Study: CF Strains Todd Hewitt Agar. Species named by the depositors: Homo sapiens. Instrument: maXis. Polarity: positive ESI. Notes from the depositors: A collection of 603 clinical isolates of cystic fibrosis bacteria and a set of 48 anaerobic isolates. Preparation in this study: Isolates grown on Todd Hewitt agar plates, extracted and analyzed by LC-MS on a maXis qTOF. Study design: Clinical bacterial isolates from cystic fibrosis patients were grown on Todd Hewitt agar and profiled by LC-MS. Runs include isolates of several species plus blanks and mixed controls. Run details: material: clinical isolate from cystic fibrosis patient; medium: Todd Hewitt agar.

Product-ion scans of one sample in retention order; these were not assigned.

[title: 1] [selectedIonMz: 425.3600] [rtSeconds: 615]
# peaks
97.098 ... 87
103.019 ... 87
140.062 ... 95
184.890 ... 182
215.970 ... 102
313.217 ... 102
324.057 ... 102
422.208 ... 92
423.332 ... 549
425.359 ... 1000

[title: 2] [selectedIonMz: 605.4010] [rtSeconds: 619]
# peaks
184.884 ... 169
207.068 ... 206
225.077 ... 186
284.815 ... 171
490.318 ... 269
493.280 ... 223
547.385 ... 165
602.441 ... 970
603.433 ... 425
605.403 ... 1000

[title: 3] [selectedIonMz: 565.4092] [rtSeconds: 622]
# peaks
176.061 ... 153
282.280 ... 163
285.819 ... 147
309.327 ... 165
310.310 ... 211
377.266 ... 404
378.262 ... 144
381.262 ... 411
562.342 ... 175
565.408 ... 1000

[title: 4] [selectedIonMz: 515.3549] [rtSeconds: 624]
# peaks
130.161 ... 145
176.069 ... 199
218.922 ... 157
251.049 ... 351
307.111 ... 1000
308.115 ... 178
363.176 ... 328
419.232 ... 176
513.405 ... 246
515.350 ... 513

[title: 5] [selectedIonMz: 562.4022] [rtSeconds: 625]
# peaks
282.279 ... 381
307.110 ... 521
310.319 ... 245
363.173 ... 1000
364.178 ... 340
382.264 ... 262
419.237 ... 441
515.327 ... 251
559.515 ... 303
560.524 ... 299

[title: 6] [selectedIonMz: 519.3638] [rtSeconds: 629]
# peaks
90.976 ... 105
184.890 ... 155
407.232 ... 290
453.369 ... 148
461.353 ... 123
477.217 ... 118
516.265 ... 120
517.300 ... 132
517.336 ... 218
519.366 ... 1000

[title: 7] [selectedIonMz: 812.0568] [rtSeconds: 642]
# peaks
200.122 ... 854
203.128 ... 1000
226.953 ... 295
229.139 ... 291
243.946 ... 338
258.162 ... 820
261.168 ... 483
316.205 ... 504
446.862 ... 299
697.171 ... 333

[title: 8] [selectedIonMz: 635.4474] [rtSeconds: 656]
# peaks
216.919 ... 75
226.956 ... 100
253.102 ... 58
521.310 ... 200
522.306 ... 77
523.321 ... 185
632.404 ... 116
633.432 ... 461
633.511 ... 78
635.446 ... 1000

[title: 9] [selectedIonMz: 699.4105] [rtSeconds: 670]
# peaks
87.047 ... 78
158.961 ... 152
187.074 ... 156
226.949 ... 291
243.939 ... 71
494.000 ... 73
589.300 ... 85
645.365 ... 117
646.120 ... 71
699.408 ... 1000

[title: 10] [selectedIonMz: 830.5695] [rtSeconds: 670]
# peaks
108.085 ... 116
158.960 ... 95
167.054 ... 101
175.032 ... 98
226.954 ... 96
355.134 ... 95
486.934 ... 102
689.810 ... 93
828.555 ... 353
830.572 ... 1000

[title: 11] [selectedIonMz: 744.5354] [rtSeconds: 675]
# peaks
216.921 ... 60
251.088 ... 102
306.131 ... 73
308.149 ... 72
632.415 ... 79
684.512 ... 90
701.494 ... 79
702.428 ... 79
742.524 ... 196
744.538 ... 1000

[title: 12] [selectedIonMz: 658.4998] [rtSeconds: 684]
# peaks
176.065 ... 155
225.074 ... 231
226.950 ... 136
432.272 ... 113
544.358 ... 303
545.358 ... 113
546.382 ... 225
547.383 ... 116
656.482 ... 1000
658.496 ... 719

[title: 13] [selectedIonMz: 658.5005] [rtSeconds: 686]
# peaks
225.070 ... 47
226.948 ... 45
434.254 ... 60
544.360 ... 129
545.363 ... 77
546.373 ... 169
547.378 ... 44
549.333 ... 51
656.485 ... 431
658.500 ... 1000

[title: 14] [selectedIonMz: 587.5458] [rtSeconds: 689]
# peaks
90.975 ... 105
162.052 ... 81
203.822 ... 65
216.918 ... 116
226.973 ... 65
319.012 ... 69
455.206 ... 65
532.211 ... 82
565.507 ... 61
587.545 ... 1000

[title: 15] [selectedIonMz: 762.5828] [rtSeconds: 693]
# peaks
104.010 ... 172
175.136 ... 158
226.951 ... 174
258.162 ... 166
268.843 ... 158
420.887 ... 298
540.352 ... 161
675.975 ... 166
760.493 ... 219
762.587 ... 1000

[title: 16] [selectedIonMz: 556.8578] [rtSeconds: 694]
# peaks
90.986 ... 215
173.116 ... 224
176.068 ... 302
190.930 ... 206
215.047 ... 190
223.076 ... 196
226.950 ... 1000
253.261 ... 203
553.346 ... 234
554.323 ... 193

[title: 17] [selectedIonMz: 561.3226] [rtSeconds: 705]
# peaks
111.118 ... 98
205.147 ... 93
208.061 ... 105
310.312 ... 83
515.325 ... 137
519.354 ... 107
559.334 ... 146
559.381 ... 418
559.523 ... 360
561.322 ... 1000

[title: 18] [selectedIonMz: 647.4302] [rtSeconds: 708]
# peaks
87.048 ... 121
191.112 ... 117
202.178 ... 117
338.234 ... 155
455.290 ... 128
608.421 ... 1000
609.425 ... 524
610.424 ... 112
645.404 ... 164
647.437 ... 284

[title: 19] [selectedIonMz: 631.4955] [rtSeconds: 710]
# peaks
226.949 ... 314
419.262 ... 213
474.314 ... 1000
475.316 ... 226
530.371 ... 768
530.420 ... 236
531.382 ... 375
586.434 ... 800
587.439 ... 516
628.398 ... 191

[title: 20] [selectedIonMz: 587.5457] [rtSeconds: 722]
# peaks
190.019 ... 146
216.923 ... 386
226.953 ... 391
283.051 ... 154
299.013 ... 164
317.916 ... 144
459.329 ... 197
476.322 ... 159
530.375 ... 205
587.545 ... 1000

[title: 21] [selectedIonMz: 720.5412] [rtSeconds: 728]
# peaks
175.132 ... 173
216.918 ... 242
242.285 ... 186
257.939 ... 195
313.202 ... 182
497.278 ... 295
498.277 ... 206
515.316 ... 208
608.409 ... 313
720.543 ... 1000

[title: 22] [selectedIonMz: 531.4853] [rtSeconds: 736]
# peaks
90.976 ... 329
117.115 ... 146
135.017 ... 149
158.964 ... 1000
208.917 ... 153
226.958 ... 182
364.909 ... 171
471.006 ... 144
474.515 ... 137
531.487 ... 989

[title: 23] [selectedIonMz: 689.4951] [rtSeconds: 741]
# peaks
216.920 ... 283
226.950 ... 296
344.926 ... 143
414.052 ... 132
521.307 ... 130
577.369 ... 289
578.373 ... 160
619.390 ... 143
686.427 ... 179
689.492 ... 1000

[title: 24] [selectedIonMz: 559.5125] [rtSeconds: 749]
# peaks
121.989 ... 144
158.960 ... 314
162.018 ... 164
162.052 ... 146
216.920 ... 144
226.950 ... 498
330.854 ... 146
515.315 ... 201
557.492 ... 246
559.513 ... 1000

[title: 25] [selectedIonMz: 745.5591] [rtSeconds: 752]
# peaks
87.046 ... 101
127.150 ... 102
226.953 ... 135
258.163 ... 157
311.134 ... 78
336.937 ... 88
352.026 ... 82
633.436 ... 175
634.429 ... 166
745.556 ... 1000

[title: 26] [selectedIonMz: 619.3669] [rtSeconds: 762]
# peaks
176.071 ... 151
193.953 ... 140
199.131 ... 137
217.926 ... 137
387.936 ... 133
409.870 ... 133
415.014 ... 144
461.943 ... 137
617.135 ... 173
619.362 ... 1000

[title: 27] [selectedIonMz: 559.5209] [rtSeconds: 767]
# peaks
120.993 ... 311
158.968 ... 617
162.052 ... 302
177.039 ... 336
216.923 ... 668
226.951 ... 936
227.961 ... 306
286.950 ... 353
515.321 ... 549
559.516 ... 1000

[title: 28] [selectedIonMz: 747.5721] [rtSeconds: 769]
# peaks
87.042 ... 138
136.068 ... 143
208.888 ... 143
226.949 ... 317
248.832 ... 150
635.442 ... 208
714.980 ... 138
745.111 ... 150
745.554 ... 391
747.567 ... 1000

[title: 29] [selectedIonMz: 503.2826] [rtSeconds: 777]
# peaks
72.015 ... 126
164.042 ... 148
166.019 ... 111
175.034 ... 133
184.892 ... 139
283.173 ... 105
320.864 ... 221
457.282 ... 265
478.248 ... 141
503.286 ... 1000

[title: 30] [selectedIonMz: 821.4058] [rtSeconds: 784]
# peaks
71.032 ... 58
134.996 ... 48
156.141 ... 74
158.093 ... 67
158.122 ... 57
162.094 ... 53
493.988 ... 48
685.431 ... 1000
686.434 ... 628
687.437 ... 146

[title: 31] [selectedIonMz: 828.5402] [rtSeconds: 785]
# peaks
117.095 ... 75
123.918 ... 74
124.091 ... 117
144.926 ... 81
164.003 ... 85
164.087 ... 116
166.096 ... 1000
226.951 ... 127
421.879 ... 75
686.427 ... 154

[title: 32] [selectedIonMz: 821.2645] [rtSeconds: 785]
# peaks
156.110 ... 58
157.118 ... 80
379.851 ... 64
480.650 ... 43
488.245 ... 49
622.203 ... 43
685.311 ... 1000
686.318 ... 471
686.414 ... 69
687.313 ... 116

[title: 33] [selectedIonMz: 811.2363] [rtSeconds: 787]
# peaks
67.078 ... 142
148.068 ... 137
150.040 ... 144
151.060 ... 205
152.092 ... 137
207.097 ... 161
226.910 ... 174
685.314 ... 1000
686.323 ... 470
741.413 ... 151

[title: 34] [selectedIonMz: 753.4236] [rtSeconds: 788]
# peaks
164.009 ... 134
212.090 ... 134
226.952 ... 233
244.991 ... 144
258.163 ... 159
607.388 ... 161
685.436 ... 1000
686.443 ... 501
687.445 ... 217
731.167 ... 134

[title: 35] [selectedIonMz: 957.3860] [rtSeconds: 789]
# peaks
130.110 ... 90
158.965 ... 117
203.139 ... 100
226.951 ... 1000
250.883 ... 164
294.939 ... 148
300.294 ... 96
313.041 ... 94
685.441 ... 193
686.438 ... 295

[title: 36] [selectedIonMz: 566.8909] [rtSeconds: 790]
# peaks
90.977 ... 217
150.889 ... 106
158.965 ... 277
226.952 ... 1000
227.952 ... 182
277.194 ... 90
310.346 ... 90
316.028 ... 91
362.929 ... 132
444.479 ... 107
